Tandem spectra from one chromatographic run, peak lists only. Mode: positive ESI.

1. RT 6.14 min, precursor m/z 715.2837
184.0738 3
252.2693 6
264.2690 69
282.2833 6
502.5007 10
504.5108 3
520.5083 50
538.5024 4
538.5270 5
600.5062 4
682.5602 100
683.4833 13
700.4929 3
700.5753 43

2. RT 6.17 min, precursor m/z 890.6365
184.0735 17
623.5021 78
832.5849 100
890.6273 26

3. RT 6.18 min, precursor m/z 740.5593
184.0740 36
549.4849 40
599.5044 11
690.5410 100
740.5552 57

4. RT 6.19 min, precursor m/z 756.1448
184.0738 25
549.4863 18
599.5023 20
690.5375 63
740.5533 100

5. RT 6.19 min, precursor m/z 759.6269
125.0006 6
184.0735 100
184.9615 4
185.0758 36
757.1535 14

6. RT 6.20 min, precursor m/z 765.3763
313.2740 5
314.2775 4
355.2826 4
386.2772 3
580.5382 8
622.5193 5
623.5012 57
624.5048 100
625.5505 7
625.9473 10
626.1482 10
626.3317 9
626.5196 7
763.0869 4

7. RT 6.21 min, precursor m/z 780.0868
146.9821 4
184.0736 10
385.2719 32
388.2589 12
575.5040 4
597.4829 19
623.5032 11
624.5052 100
625.5142 6
631.5112 11
651.5351 23
721.4782 23
772.5236 97

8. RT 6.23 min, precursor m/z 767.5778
623.4999 7
624.5056 23
625.5079 19
626.5113 100
762.5908 13

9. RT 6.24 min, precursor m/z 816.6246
184.0729 39
631.5548 15
675.5319 7
758.5667 100
808.5836 53

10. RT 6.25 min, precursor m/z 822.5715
184.0732 16
387.2872 3
623.5001 8
630.5507 3
631.5512 18
637.5519 28
675.5292 9
758.5682 99
764.5187 8
808.5839 12
816.5851 41
822.5755 100

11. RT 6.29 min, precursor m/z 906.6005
184.0738 11
629.5503 13
699.5370 4
725.5524 5
808.5862 100
866.6299 25
906.5981 22

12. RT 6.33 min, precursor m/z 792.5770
184.0738 8
579.5349 76
607.5566 8
649.5191 8
650.5232 13
651.5248 100

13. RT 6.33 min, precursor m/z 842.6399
184.0739 12
651.5272 11
656.5668 4
657.5723 21
701.5414 4
784.5834 100
792.5587 10

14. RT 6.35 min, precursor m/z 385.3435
59.0544 4
59.0644 3
123.0832 4
123.1208 4
131.0843 11
147.1139 5
159.1211 4
161.1352 4
368.2645 4
368.2875 6
385.3471 100

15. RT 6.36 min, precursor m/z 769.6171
579.5330 28
580.5361 100
599.5035 6
628.5272 6
740.5229 4
752.5502 20

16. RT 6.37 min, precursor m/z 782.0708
184.0735 19
579.5340 13
580.5377 100
628.5264 3
769.5721 4

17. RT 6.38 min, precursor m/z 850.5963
184.0732 12
605.5517 4
606.5520 39
626.5203 5
649.5173 6
650.5217 100
665.5524 5
733.6175 4
791.5504 92
792.5884 37
850.5930 31

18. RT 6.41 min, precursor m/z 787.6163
184.0739 38
185.0767 11
186.0776 8
772.5154 5
772.5827 100

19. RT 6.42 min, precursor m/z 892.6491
184.0748 8
772.5831 9
787.5950 100
834.6005 17
874.6526 5
892.6560 11

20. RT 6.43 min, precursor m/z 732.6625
125.0006 5
184.0734 100
184.9617 3
185.0759 39
714.5991 15
730.2751 8

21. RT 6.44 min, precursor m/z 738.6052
125.0002 4
184.0737 100
185.0764 12
186.0778 13
187.0817 3
478.3287 4
496.3373 5
551.5052 3
734.5680 38

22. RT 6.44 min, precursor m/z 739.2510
184.0730 100
185.0765 48
186.0775 65
187.0809 17
188.0819 4
551.4990 4
734.5667 54
736.2095 4
737.5731 4

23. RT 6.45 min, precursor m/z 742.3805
184.0736 31
601.5180 100
738.5818 11
739.5844 7

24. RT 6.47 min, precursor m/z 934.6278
184.0739 12
625.5252 3
631.5637 4
675.5345 100
766.5604 6
816.5544 78
934.6331 70

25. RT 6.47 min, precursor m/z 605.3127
117.0120 15
265.2551 1
575.3059 32
605.3078 100

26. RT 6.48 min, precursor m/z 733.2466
184.0741 100
185.0767 25
186.0785 10
575.3029 15
605.3141 40
605.5436 5

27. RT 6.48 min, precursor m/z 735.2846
86.0982 5
125.0005 10
184.0732 100
184.8568 8
184.9643 5
185.0751 40
479.3311 3
496.3384 4
497.3423 6
733.2296 16
733.6111 4

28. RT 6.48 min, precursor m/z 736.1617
125.0006 5
184.0737 100
185.0763 32
186.0780 10
734.2247 3

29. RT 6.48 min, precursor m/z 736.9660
125.0005 3
184.0740 100
185.0771 30
186.0784 14

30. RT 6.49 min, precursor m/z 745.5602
184.0743 50
185.0773 13
186.0789 6
697.4761 4
734.5677 28
735.5756 4
736.5761 100
737.5772 24

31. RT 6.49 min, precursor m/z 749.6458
266.2847 5
279.2687 6
280.2718 4
364.2609 59
365.2645 37
385.2735 100
386.2766 78
508.2827 6
509.2849 10
607.5077 6
608.5101 45
731.5204 8
747.1386 3

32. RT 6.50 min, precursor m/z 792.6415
184.0738 25
573.4838 4
651.5326 29
697.4774 6
734.5683 100
756.5518 25

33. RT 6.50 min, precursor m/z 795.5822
184.0739 20
579.5336 100
606.5517 3
651.5327 28
734.5689 80
737.5784 8
778.5604 16
792.5900 60
795.5908 21

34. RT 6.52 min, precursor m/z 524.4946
224.2392 13
236.2377 99
238.2499 3
250.2556 24
254.2461 13
264.2696 4
268.2603 3
488.4846 10
506.4955 100
507.4606 3
524.4971 18

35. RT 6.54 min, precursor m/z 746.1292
184.0743 35
311.2589 41
364.2633 21
533.4946 14
605.5446 3
674.5117 100
734.5697 12
735.5764 12

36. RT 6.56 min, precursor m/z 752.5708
609.5245 100
610.5264 6
611.5306 46
750.5439 38

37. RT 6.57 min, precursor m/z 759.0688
184.0736 100
185.0759 3
609.5256 6
611.5367 11
739.6202 3
750.5421 4
752.5549 17
757.5460 3

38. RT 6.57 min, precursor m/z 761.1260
86.0981 6
125.0003 12
184.0734 100
184.8563 5
184.9621 6
185.0752 24
496.3390 3
757.6251 5
758.1625 4
759.1626 9

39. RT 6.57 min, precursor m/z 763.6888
184.0734 100
185.0762 35
186.0779 23
187.0807 4
760.5869 7
761.1552 5
761.5889 21

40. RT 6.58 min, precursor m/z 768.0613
184.0738 31
185.0769 12
186.0780 9
627.5312 20
763.5956 100

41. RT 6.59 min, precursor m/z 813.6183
184.0730 5
292.3002 4
385.2747 70
390.2777 28
628.5383 11
633.5229 18
774.5447 100
813.6064 38

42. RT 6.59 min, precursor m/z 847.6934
184.0737 25
385.2754 31
390.2787 12
628.5377 32
633.5269 14
760.5836 87
774.5410 87
813.6053 100

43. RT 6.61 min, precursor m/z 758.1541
184.0738 100
185.0762 13
722.5104 5

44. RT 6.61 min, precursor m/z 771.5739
184.0739 35
185.0760 4
599.5042 3
723.4964 4
757.6254 10
758.5562 6
758.6237 100
760.5850 34
761.5915 7

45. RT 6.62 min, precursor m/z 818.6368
184.0741 21
653.5447 4
677.5504 6
758.6243 9
760.5856 100
782.5691 8
794.6106 37
818.6284 26

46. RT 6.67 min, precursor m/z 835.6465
86.0978 3
125.0003 8
184.0728 100
184.8566 6
184.9637 5
185.0749 34
524.3710 4
525.3697 3
652.5356 3
832.9414 27

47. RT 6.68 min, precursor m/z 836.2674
125.0001 5
184.0731 100
185.0757 35
186.0775 15
651.5348 10
833.9408 9

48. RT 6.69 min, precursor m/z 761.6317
125.0000 4
184.0734 100
185.0759 32
551.5047 5
733.6219 16
759.1614 10

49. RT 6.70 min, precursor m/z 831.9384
125.0008 4
184.0743 100
504.3441 3
522.3615 3
786.6024 92

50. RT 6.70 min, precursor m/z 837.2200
184.0739 100
185.0771 32
186.0784 19
649.5151 3
652.5372 25
773.5107 3
786.6023 47
832.5843 20
834.9305 8

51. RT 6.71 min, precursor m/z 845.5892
184.0741 22
185.0767 5
652.5392 5
786.6021 5
787.6040 51
834.6029 6
836.6101 8
837.6135 100

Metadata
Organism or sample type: Mus musculus
Time: 1 year old
Material: retinal tissue
Sex: male
Method: QTOF positive mode
Data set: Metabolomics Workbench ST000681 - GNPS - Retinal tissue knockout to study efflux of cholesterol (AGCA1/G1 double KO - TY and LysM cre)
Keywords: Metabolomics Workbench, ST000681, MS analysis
